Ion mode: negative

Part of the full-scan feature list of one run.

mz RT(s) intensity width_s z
217.819 23 1.7e1 20 -
597.560 24 2.2e1 7 -
441.675 26 2.5e1 10 -
392.816 26 2.1e1 10 -
144.890 27 2.8e1 21 -
247.927 27 2.7e1 9 -
438.680 27 1.9e1 5 -
590.549 27 1.6e1 10 -
242.857 28 2.6e1 17 -
145.890 28 1.7e1 16 -
429.789 28 1.6e1 15 -
436.663 29 2.0e1 8 -
297.797 30 1.9e1 10 -
508.599 31 2.1e1 10 -
406.692 31 1.9e1 5 -
190.881 31 1.9e1 9 -
381.696 31 1.8e1 10 -
216.821 31 1.7e1 13 -
757.502 31 1.4e1 9 -
137.003 32 2.8e1 39 -
296.783 32 2.6e1 8 -
246.850 32 2.3e1 15 -
220.820 33 2.5e1 20 -
142.891 33 2.0e1 20 -
440.663 33 1.9e1 5 -
222.820 33 1.5e1 6 -
480.658 33 1.3e1 9 -
247.932 34 2.2e1 12 -
342.840 34 2.0e1 19 -
396.820 34 1.6e1 10 -
202.887 35 2.4e1 10 -
166.885 35 2.0e1 30 -
418.770 35 1.4e1 7 -
566.591 35 1.0e1 10 -
240.856 36 3.0e1 7 -
595.556 36 2.3e1 10 -
631.560 36 1.5e1 5 -
320.751 37 2.1e1 4 -
393.903 59 3.0e1 10 -
286.902 60 2.6e1 6 -
243.847 60 2.3e1 13 -
140.894 61 2.6e1 18 -
388.907 61 2.4e1 7 -
678.729 62 2.5e1 8 -
256.885 62 2.3e1 8 -
137.001 62 2.0e1 6 -
353.897 63 2.3e1 7 -
683.729 63 2.2e1 10 -
246.852 64 2.9e1 10 -
332.814 65 2.8e1 10 -
619.974 65 2.3e1 8 -
373.856 65 2.2e1 8 -
747.852 65 2.1e1 4 -
565.894 68 2.4e1 11 -
242.848 70 2.0e1 10 -
493.943 71 2.7e1 8 -
175.018 71 1.7e1 5 -
202.887 73 1.1e1 6 -
362.708 74 2.4e1 9 -
184.884 77 1.2e1 7 -
364.715 78 2.6e1 9 -
448.665 79 2.0e1 12 -
188.880 79 1.5e1 14 -
363.710 80 2.3e1 8 -
166.887 80 1.6e1 7 -
142.891 80 1.4e1 10 -
346.826 81 1.5e1 8 -
402.774 82 2.9e1 8 -
190.883 82 2.0e1 11 -
310.771 84 3.0e1 10 -
238.860 84 2.6e1 17 -
299.772 84 2.0e1 6 -
430.785 85 1.8e1 9 -
478.787 88 1.4e1 7 -
137.004 90 2.4e1 28 -
145.892 91 2.0e1 4 -
536.709 91 1.6e1 9 -
448.662 93 2.8e1 7 -
143.891 93 2.5e1 19 -
412.858 95 3.0e1 7 -
301.924 96 2.4e1 6 -
474.692 96 1.9e1 14 -
236.871 97 2.9e1 4 -
384.958 97 2.3e1 6 -
605.729 98 2.4e1 8 -
110.971 98 2.2e1 5 -
163.885 98 2.1e1 8 -
620.731 98 2.0e1 8 -
174.911 99 2.7e1 5 -
279.920 99 2.2e1 6 -
624.583 99 1.4e1 7 -
477.697 101 3.0e1 4 -
390.823 102 2.7e1 10 -
143.894 102 1.9e1 14 -
450.661 104 2.1e1 9 -
237.862 104 1.4e1 6 -
508.741 104 1.4e1 7 -
184.882 105 1.6e1 14 -
553.670 106 2.0e1 11 -
148.896 106 1.5e1 8 -
363.703 107 2.4e1 14 -
144.894 107 2.3e1 6 -
309.772 107 2.2e1 8 -
238.859 108 1.5e1 6 -
299.777 109 2.4e1 4 -
202.889 109 1.3e1 9 -
603.630 109 9.1e0 10 -
234.864 110 1.8e1 12 -
570.725 110 1.5e1 7 -
102.929 110 1.3e1 17 -
566.718 111 1.3e1 7 -
244.847 112 2.8e1 15 -
270.851 113 2.1e1 9 -
238.864 113 1.7e1 6 -
247.931 114 2.5e1 18 -
396.814 114 2.0e1 13 -
219.822 114 1.9e1 8 -
429.787 114 1.8e1 10 -
220.820 115 2.6e1 10 -
247.927 115 2.5e1 14 -
447.660 115 2.1e1 16 -
298.782 116 2.7e1 16 -
444.672 116 1.7e1 6 -
363.708 118 2.3e1 5 -
163.884 118 1.9e1 48 -
217.821 118 1.3e1 8 -
145.893 119 1.8e1 13 -
218.818 122 1.8e1 11 -
180.851 122 1.2e1 8 -
309.773 123 2.6e1 7 -
429.777 123 1.7e1 12 -
360.704 124 2.5e1 13 -
220.817 124 2.4e1 16 -
316.854 124 1.2e1 10 -
202.883 125 1.8e1 11 -
531.697 125 1.5e1 8 -
101.963 125 1.3e1 6 -
272.784 127 1.8e1 7 -
216.823 127 1.4e1 15 -
440.672 128 2.0e1 17 -
140.895 129 1.9e1 12 -
377.697 129 1.2e1 9 -
189.881 129 1.0e1 16 -
549.584 129 8.1e0 6 -
102.934 130 1.6e1 13 -
481.653 130 1.4e1 8 -
245.848 130 1.3e1 15 -
166.885 132 2.1e1 15 -
454.660 132 1.7e1 7 -
184.886 132 1.4e1 18 -
400.699 132 1.4e1 7 -
242.854 133 2.6e1 6 -
506.600 133 2.2e1 9 -
218.823 133 2.1e1 5 -
508.594 133 2.0e1 8 -
188.882 134 1.8e1 21 -
396.813 134 1.8e1 5 -
365.708 135 2.9e1 10 -
363.701 136 2.2e1 13 -
218.820 137 1.9e1 4 -
582.581 137 1.3e1 12 -
192.881 137 1.0e1 8 -
145.893 138 1.8e1 22 -
340.844 138 1.6e1 19 -
477.678 138 1.4e1 7 -
488.650 138 1.1e1 6 -
526.705 138 1.0e1 6 -
361.715 139 2.9e1 9 -
214.824 139 1.8e1 10 -
216.819 139 1.7e1 6 -
145.889 139 1.6e1 14 -
239.860 139 1.5e1 9 -
101.964 139 9.1e0 14 -
438.670 140 2.5e1 11 -
219.818 140 1.8e1 14 -
142.888 140 1.8e1 12 -
247.930 142 2.1e1 10 -
148.893 142 1.8e1 18 -
429.787 143 2.3e1 7 -
448.657 143 2.3e1 7 -
451.657 143 1.7e1 5 -
184.881 143 1.4e1 11 -
616.634 143 1.3e1 9 -
464.759 143 8.8e0 6 -
220.820 144 2.2e1 11 -
137.002 145 2.9e1 15 -
530.698 145 2.0e1 8 -
192.883 145 1.4e1 15 -
234.858 145 1.4e1 6 -
102.960 145 1.2e1 8 -
370.702 146 1.7e1 8 -
523.650 146 1.6e1 8 -
357.702 147 1.4e1 12 -
627.622 147 9.1e0 5 -
296.780 148 2.1e1 7 -
190.881 149 2.9e1 23 -
202.885 149 2.0e1 12 -
534.665 150 1.7e1 8 -
214.818 150 1.5e1 11 -
244.850 151 2.5e1 9 -
464.670 151 1.9e1 11 -
451.653 151 1.7e1 8 -
166.887 151 1.4e1 9 -
394.816 152 2.6e1 21 -
242.854 152 2.4e1 12 -
507.609 152 1.5e1 6 -
451.737 152 1.3e1 6 -
314.760 154 1.4e1 8 -
403.701 154 1.3e1 5 -
148.896 157 2.3e1 16 -
438.654 157 1.2e1 7 -
585.550 157 1.0e1 8 -
180.935 157 9.1e0 12 -
220.823 158 2.8e1 9 -
328.902 158 8.1e0 9 -
450.665 159 2.7e1 15 -
366.715 160 2.9e1 21 -
270.854 160 2.8e1 30 -
527.670 160 2.1e1 17 -
216.820 160 1.9e1 5 -
244.848 161 3.0e1 14 -
448.670 161 2.6e1 9 -
540.702 161 1.6e1 11 -
381.691 161 1.1e1 9 -
488.760 161 1.0e1 10 -
479.644 162 8.1e0 9 -
441.674 163 1.5e1 11 -
627.543 163 1.1e1 9 -
360.716 164 3.0e1 9 -
143.892 164 3.0e1 64 -
270.854 164 2.8e1 30 -
593.569 164 1.5e1 8 -
614.607 164 1.3e1 9 -
142.889 165 2.3e1 26 -
243.851 165 2.0e1 21 -
216.817 165 1.9e1 8 -
312.766 165 1.6e1 8 -
531.700 166 2.3e1 14 -
247.933 166 2.2e1 6 -
526.649 166 1.7e1 7 -
166.883 166 1.7e1 9 -
636.551 166 1.1e1 5 -
401.792 167 1.7e1 11 -
295.789 167 1.7e1 15 -
188.874 167 1.6e1 6 -
217.825 167 1.5e1 15 -
287.756 167 8.1e0 12 -
452.661 168 2.3e1 8 -
340.848 168 1.6e1 11 -
418.774 168 1.4e1 9 -
104.925 168 8.1e0 15 -
309.774 169 2.2e1 40 -
442.664 169 2.0e1 15 -
440.663 169 1.9e1 4 -
558.620 169 1.3e1 7 -
360.705 170 2.6e1 8 -
145.893 170 1.3e1 6 -
528.678 170 1.2e1 7 -
320.752 170 1.2e1 18 -
308.860 170 1.1e1 8 -
529.701 171 2.1e1 5 -
402.709 171 1.4e1 5 -
444.679 172 2.7e1 12 -
218.822 173 2.1e1 9 -
554.628 173 1.3e1 9 -
494.724 174 1.8e1 10 -
513.596 174 1.0e1 5 -
340.838 175 1.9e1 11 -
533.700 177 2.0e1 13 -
394.806 177 1.8e1 10 -
188.880 177 1.8e1 11 -
247.928 177 1.8e1 7 -
638.562 177 1.6e1 6 -
270.785 177 1.2e1 10 -
668.546 177 9.6e0 8 -
449.656 178 2.1e1 13 -
101.962 178 1.4e1 15 -
239.861 179 1.2e1 10 -
401.792 180 2.2e1 8 -
187.880 180 1.7e1 26 -
237.861 180 1.5e1 14 -
553.604 180 1.1e1 6 -
140.894 181 2.8e1 28 -
190.882 181 2.5e1 18 -
137.005 181 2.0e1 9 -
446.667 181 2.0e1 11 -
216.820 181 1.7e1 8 -
146.929 181 1.7e1 8 -
116.923 181 1.2e1 7 -
344.840 182 1.7e1 6 -
192.881 182 1.4e1 23 -
357.706 182 1.4e1 12 -
388.819 182 1.2e1 7 -
669.554 182 1.1e1 11 -
247.925 183 2.1e1 10 -
587.564 183 1.5e1 6 -
536.662 183 1.4e1 12 -
584.544 183 1.1e1 6 -
642.667 183 8.1e0 9 -
220.819 184 2.7e1 36 -
166.878 184 1.6e1 9 -
163.886 185 2.1e1 8 -
445.658 185 1.8e1 8 -
192.884 185 1.6e1 10 -
214.816 185 1.5e1 10 -
174.890 185 1.4e1 16 -
507.602 185 1.2e1 8 -
342.844 186 1.8e1 24 -
368.723 187 2.4e1 11 -
590.556 187 1.3e1 8 -
144.893 188 2.4e1 12 -
140.892 188 2.3e1 11 -
145.892 188 1.6e1 14 -
202.890 189 2.0e1 4 -
592.563 189 1.6e1 10 -
137.002 190 2.4e1 16 -
429.792 190 2.0e1 14 -
246.850 190 2.0e1 9 -
418.773 190 1.7e1 10 -
245.851 190 1.3e1 9 -
757.484 191 1.2e1 10 -
148.897 193 2.1e1 16 -
391.807 194 1.7e1 13 -
436.666 194 1.5e1 22 -
214.822 194 1.5e1 8 -
248.853 194 1.4e1 10 -
178.847 194 1.1e1 7 -
187.885 194 1.0e1 7 -
564.703 195 1.5e1 8 -
189.879 195 1.2e1 15 -
137.005 196 2.1e1 9 -
444.659 196 2.0e1 8 -
188.878 196 1.9e1 9 -
344.844 196 1.9e1 10 -
340.844 196 1.8e1 26 -
505.600 196 1.8e1 19 -
596.556 196 1.5e1 10 -
440.664 196 1.5e1 16 -
558.616 196 1.4e1 11 -
274.788 196 1.2e1 6 -
144.892 197 2.7e1 5 -
365.699 197 2.7e1 11 -
377.697 197 1.7e1 12 -
438.654 197 1.5e1 9 -
102.929 197 1.3e1 11 -
299.780 198 2.9e1 17 -
270.854 198 2.4e1 27 -
237.862 198 1.7e1 6 -
622.578 198 1.2e1 10 -
309.775 199 2.5e1 12 -
202.886 199 2.4e1 16 -
452.666 200 2.3e1 10 -
493.666 200 2.3e1 9 -
446.656 200 1.9e1 8 -
495.708 201 1.4e1 9 -
441.675 201 1.4e1 10 -
396.808 201 1.2e1 10 -
148.893 202 1.5e1 6 -
163.881 203 1.5e1 14 -
560.668 203 1.3e1 10 -
144.891 206 2.9e1 22 -
242.855 206 2.4e1 19 -
509.602 206 1.5e1 13 -
344.847 206 1.5e1 7 -
219.822 206 1.2e1 15 -
311.766 206 1.0e1 6 -
366.711 207 2.3e1 7 -
101.964 208 1.5e1 27 -
363.709 209 2.7e1 7 -
396.819 209 1.5e1 6 -
478.667 209 1.2e1 9 -
116.924 209 1.2e1 12 -
140.893 210 2.5e1 18 -
322.737 210 1.4e1 8 -
234.866 211 1.7e1 9 -
240.855 212 3.0e1 10 -
137.000 212 2.3e1 15 -
148.897 212 2.1e1 12 -
340.848 212 1.9e1 20 -
429.786 212 1.9e1 8 -
542.703 212 1.3e1 9 -
365.709 213 2.6e1 27 -
678.548 213 1.7e1 7 -
146.929 213 1.2e1 7 -
217.822 214 1.5e1 8 -
192.880 214 1.5e1 12 -
102.931 215 2.2e1 8 -
312.780 215 2.0e1 12 -
145.895 215 1.5e1 10 -
218.820 216 2.3e1 7 -
145.891 216 2.1e1 6 -
364.710 217 2.9e1 9 -
163.883 218 1.5e1 8 -
222.819 219 1.6e1 7 -
204.883 219 1.3e1 17 -
680.584 219 1.1e1 5 -
148.893 220 1.9e1 8 -
166.887 222 1.8e1 21 -
238.855 223 2.0e1 10 -
247.932 223 1.5e1 9 -
